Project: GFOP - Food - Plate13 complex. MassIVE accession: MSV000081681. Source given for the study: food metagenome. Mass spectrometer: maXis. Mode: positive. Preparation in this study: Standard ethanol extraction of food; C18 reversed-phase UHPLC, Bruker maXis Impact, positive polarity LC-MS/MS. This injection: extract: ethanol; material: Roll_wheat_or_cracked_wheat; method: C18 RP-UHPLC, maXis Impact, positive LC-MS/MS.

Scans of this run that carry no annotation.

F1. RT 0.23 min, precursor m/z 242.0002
strong (>30%): 162.994 190.990 218.984
medium (5-30%): 219.986 144.983 126.974 220.983 192.989 191.990 153.011 163.996 200.971 164.991 181.010 135.001 146.982 154.963 108.961 182.966 172.979 136.000 155.008 145.983 116.988 118.988
weak (<5%): 127.975 155.971 173.987 174.976

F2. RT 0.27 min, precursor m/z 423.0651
strong (>30%): 365.106
medium (5-30%): 366.109 203.054 80.950
weak (<5%): 367.113 185.043 267.046

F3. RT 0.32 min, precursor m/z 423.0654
strong (>30%): 365.107
medium (5-30%): 366.111 203.051 245.064 265.081 185.044
weak (<5%): 267.046 244.079 205.057 367.112 223.070 241.083 80.949 277.072 82.947 387.135 259.037

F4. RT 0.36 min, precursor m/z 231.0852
strong (>30%): 142.087 229.155
medium (5-30%): 114.057 70.068
weak (<5%): 143.087 96.083 114.093 170.082 124.077 231.089 149.028 100.077 116.069

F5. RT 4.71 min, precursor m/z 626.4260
strong (>30%): 623.032
medium (5-30%): 624.036 626.422 541.009 216.136 298.213
weak (<5%): 513.338 227.178 622.032 608.411 199.181 540.001 609.406 381.253 476.994 311.207

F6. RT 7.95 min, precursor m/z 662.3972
strong (>30%): 662.398
medium (5-30%): 622.025 387.206
weak (<5%): 184.076

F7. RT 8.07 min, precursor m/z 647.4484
strong (>30%): 647.447 184.074
medium (5-30%): 317.202
weak (<5%): 629.428 353.228 354.235

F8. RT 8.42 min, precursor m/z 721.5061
strong (>30%): 721.505
medium (5-30%): 551.500
weak (<5%): 184.074 578.518 577.522

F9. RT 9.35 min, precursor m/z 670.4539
strong (>30%): 670.454
medium (5-30%): 622.025 667.397

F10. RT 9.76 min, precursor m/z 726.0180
strong (>30%): 551.501 184.073 505.333 563.366 337.109 447.294 621.414 339.287 625.510

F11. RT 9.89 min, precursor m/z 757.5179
strong (>30%): 184.074
medium (5-30%): 757.518
weak (<5%): 185.078

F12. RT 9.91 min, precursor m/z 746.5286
strong (>30%): 605.550 184.074 606.554
medium (5-30%): 603.535 447.293 604.538 505.340 607.559 389.255 117.092 577.518 265.252 175.136 195.003 308.292 185.077 267.268 157.125 679.460
weak (<5%): 341.308 448.293 233.179 95.086 563.383 564.376 115.079 578.524 331.205 109.102 309.300 121.101 621.414 503.320 310.311 339.293 737.514

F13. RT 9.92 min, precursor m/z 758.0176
strong (>30%): 184.074
medium (5-30%): 758.018
weak (<5%): 185.077

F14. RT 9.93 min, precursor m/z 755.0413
strong (>30%): 184.075
medium (5-30%): 117.091 447.292
weak (<5%): 621.421 157.122 563.374 389.253 505.334 206.139 215.148 157.103 711.381 175.131 331.206 564.391 448.295 186.124 737.497

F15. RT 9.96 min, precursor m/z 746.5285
strong (>30%): 605.549 184.075 606.554
medium (5-30%): 603.536 604.543 447.296 117.093 175.133 195.001 265.255 563.384 621.418 607.552 679.464 577.517 308.296 389.250 448.299 185.078 505.332 602.513
weak (<5%): 233.177 737.502 503.317 339.278 506.332 186.123 137.103 115.082 738.518 108.086 135.112 184.033

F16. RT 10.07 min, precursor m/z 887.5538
strong (>30%): 283.020 887.560
medium (5-30%): 605.549 606.555 284.024
weak (<5%): 607.558 265.007 265.257 628.534 301.033 627.526

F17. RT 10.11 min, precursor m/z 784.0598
strong (>30%): 184.074
weak (<5%): 185.079 146.983

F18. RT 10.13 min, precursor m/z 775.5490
strong (>30%): 184.074
medium (5-30%): 447.293 117.092 563.377 389.247 505.336 679.464 175.130 621.419
weak (<5%): 233.175 737.501 185.077 99.082 603.523 680.469 115.077 331.211 186.125 448.290 564.383 313.199 506.342 371.236 631.570

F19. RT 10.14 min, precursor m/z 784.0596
strong (>30%): 184.074
weak (<5%): 185.078 447.292 782.558

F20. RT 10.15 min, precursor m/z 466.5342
strong (>30%): 466.535
weak (<5%): 332.096

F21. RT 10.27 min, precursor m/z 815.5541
strong (>30%): 815.557 184.073
weak (<5%): 813.614 679.461 812.620 447.298 505.331 737.511 190.902 563.383 157.112

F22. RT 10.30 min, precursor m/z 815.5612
strong (>30%): 815.558
medium (5-30%): 184.073
weak (<5%): 447.293 621.419 505.334 679.455 563.375 157.106 389.255 175.134 738.504 117.091 186.124 737.495 812.621 185.078 795.545 233.173 448.292 796.557 177.122 302.708

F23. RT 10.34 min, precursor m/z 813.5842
strong (>30%): 184.074
medium (5-30%): 447.293 679.460 389.255 621.415 186.124 563.378 737.505 505.330 117.091 175.135 795.542 331.208 157.105 146.983 810.598 185.080 622.424 233.175 215.145 738.498 677.440 313.200 680.457 751.524 390.254 564.374 506.335 619.405 99.080 562.367 115.078 244.169

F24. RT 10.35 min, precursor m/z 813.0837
strong (>30%): 184.073 621.412
medium (5-30%): 447.291 117.091 505.336 563.372 679.457 737.504 389.254 795.543 146.983 809.584 157.104 810.592 175.135 186.126 185.079 680.483 233.178 244.169 371.240 448.298 115.078 157.123 738.502 203.054 622.413 561.358 99.082 313.202 750.515 564.382 506.339 215.141 751.529 626.514

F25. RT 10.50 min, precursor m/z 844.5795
strong (>30%): 844.579
weak (<5%): 447.294 389.253 621.419 563.377 505.331 117.091 175.135 157.112 679.458 215.148 115.077 737.506 795.540 233.176 564.378 506.344 622.420 448.297 186.124 331.212 796.546 284.819 842.109 313.197 291.210 244.165

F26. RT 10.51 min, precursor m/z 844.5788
strong (>30%): 844.579
weak (<5%): 447.293 563.382 505.339 621.420 679.462 117.092 186.126 737.498 389.251 175.132 157.123 448.295 680.463 795.537 99.082 233.176 81.032 506.340 843.075 622.424 313.198 291.213 244.165 115.076 215.148 796.537 331.212 738.529 371.245

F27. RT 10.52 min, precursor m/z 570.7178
strong (>30%): 570.718
weak (<5%): 505.338 203.050 284.816

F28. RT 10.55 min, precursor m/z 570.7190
strong (>30%): 570.716
weak (<5%): 563.374 203.056

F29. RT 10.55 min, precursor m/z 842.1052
strong (>30%): 505.335 679.460 117.091 447.292 389.251 621.420 737.501 175.137 186.125 506.337 563.376 184.078 680.471 157.105 564.381 331.213 157.125 795.552
medium (5-30%): 448.294 233.179 719.487 796.544 738.501 215.147 244.169 622.405 503.318 561.360 206.136

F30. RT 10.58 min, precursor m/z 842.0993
strong (>30%): 505.333 621.416 447.290 679.459 117.091 563.377 737.500 175.135 389.254 186.126 184.077 371.242 284.817 796.547 795.543 157.105 506.342
medium (5-30%): 331.218 738.511 448.300 622.422 99.082 244.166 619.403 680.468 677.445 233.177

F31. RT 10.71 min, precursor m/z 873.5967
strong (>30%): 873.600
weak (<5%): 505.336 563.376 186.127 679.461 795.539 621.420 157.123 389.249 215.144 738.506 447.300 117.091 175.134 157.103 737.479 506.339 190.905 622.420 871.590 233.174 680.455 796.537 448.292 564.372 313.207 273.186 838.354 854.589 561.365

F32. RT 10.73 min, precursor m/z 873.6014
strong (>30%): 873.601
weak (<5%): 563.375 447.295 679.466 117.094 505.332 621.422 737.502 186.125 389.255 244.166 175.134 157.122 795.541 99.080 853.585 564.380 506.338 331.210 796.544 680.467 313.200 738.512 190.903 206.139 215.148 115.075 871.623 157.105 622.416 854.574 233.176 448.287 429.291 623.421 390.254

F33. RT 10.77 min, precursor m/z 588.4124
strong (>30%): 409.269 505.338 447.290 467.307 563.393 371.245 175.135 380.239 186.128 203.053 447.257

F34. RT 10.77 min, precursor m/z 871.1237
strong (>30%): 563.378 505.334 175.133 679.454 447.291 389.247 157.104 795.546 186.124 117.091 621.412 233.174 737.495 680.458 157.122 738.512 622.420 564.375
medium (5-30%): 506.335 115.077 853.585 871.126 215.151 448.294 331.208 99.083 854.591 244.164 503.305

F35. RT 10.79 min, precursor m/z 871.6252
strong (>30%): 621.416 563.375 737.503 505.334 447.298 679.456 795.545 117.091 389.251 622.420 186.124 215.149 203.054 157.105 190.904 853.577 564.389
medium (5-30%): 738.498 175.135 796.551 506.339 390.248 871.612 561.356 233.177 108.086 99.083 115.079 680.466 331.212 365.105 619.406 681.461 313.194 244.168 273.189

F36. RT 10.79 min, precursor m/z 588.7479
strong (>30%): 558.015 505.332 563.359 331.208 389.255

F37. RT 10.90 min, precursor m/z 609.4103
strong (>30%): 609.411
weak (<5%): 203.055 438.288 447.290 190.903 409.278 438.779 310.292 505.332 389.247

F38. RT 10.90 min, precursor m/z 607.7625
strong (>30%): 605.433 409.267 371.234 447.293 389.247 380.244 505.332

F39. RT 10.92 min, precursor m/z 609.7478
strong (>30%): 609.747
weak (<5%): 505.341 203.056 447.294 563.375 190.905 389.255 310.314 409.266 438.287 371.243 331.211 467.306 389.205 409.767 496.329 117.090 255.161

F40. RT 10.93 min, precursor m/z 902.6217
strong (>30%): 902.623
weak (<5%): 447.290 621.422 505.335 679.462 563.374 215.146 117.093 795.546 737.505 853.580 680.463 389.243 186.127 175.130 190.904 331.219 233.175 738.503 157.106 796.545 99.081 900.169 244.164 371.242 793.518 564.383 622.411 177.120 313.202 487.320 854.599
